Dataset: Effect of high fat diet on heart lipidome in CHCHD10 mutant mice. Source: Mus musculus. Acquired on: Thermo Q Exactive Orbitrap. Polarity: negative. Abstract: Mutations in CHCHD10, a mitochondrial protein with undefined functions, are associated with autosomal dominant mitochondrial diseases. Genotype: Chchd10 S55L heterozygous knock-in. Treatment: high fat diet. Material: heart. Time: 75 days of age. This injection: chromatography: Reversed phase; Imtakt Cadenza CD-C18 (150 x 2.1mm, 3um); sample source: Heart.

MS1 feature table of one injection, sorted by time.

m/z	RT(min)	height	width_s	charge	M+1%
578.513	17.43	1.8e5	13	-	-
849.498	17.43	1.8e5	17	1	45
912.617	17.43	6.7e4	8	-	-
849.552	17.45	4.8e5	11	-	-
793.608	17.45	3.0e5	10	1	63
799.554	17.45	2.8e5	11	-	-
957.559	17.45	1.6e5	11	-	-
848.545	17.47	4.6e5	14	-	-
865.591	17.47	3.6e5	13	-	-
787.570	17.47	1.8e5	7	-	-
814.594	17.47	1.7e5	10	1	35
205.654	17.47	1.1e5	7	-	-
231.931	17.49	3.9e5	48	-	-
953.504	17.49	1.7e5	9	2	126
221.894	17.49	1.6e5	10	-	-
979.553	17.49	1.5e5	8	-	-
1017.522	17.49	1.1e5	11	-	-
910.581	17.49	9.5e4	8	-	-
797.542	17.49	8.0e4	6	-	-
235.926	17.49	5.1e4	30	-	-
800.540	17.51	2.6e5	10	1	31
571.469	17.51	1.8e5	9	1	44
750.543	17.51	1.5e5	7	1	58
782.637	17.51	8.7e4	5	-	-
222.145	17.51	8.4e4	9	-	-
554.479	17.53	3.3e5	10	1	28
841.522	17.53	3.1e5	8	1	52
770.534	17.53	1.1e5	14	-	-
856.510	17.53	9.5e4	10	-	-
971.529	17.53	9.1e4	8	-	-
847.569	17.53	6.5e4	7	-	-
878.553	17.55	5.6e5	9	1	47
945.508	17.55	3.8e5	10	2	112
908.564	17.55	1.7e5	7	-	-
249.978	17.55	1.1e5	14	-	-
818.583	17.55	9.7e4	9	-	-
1023.540	17.55	9.4e4	6	-	-
379.268	17.55	8.0e4	17	-	-
1275.749	17.57	2.3e5	5	1	72
870.546	17.57	2.1e5	8	-	-
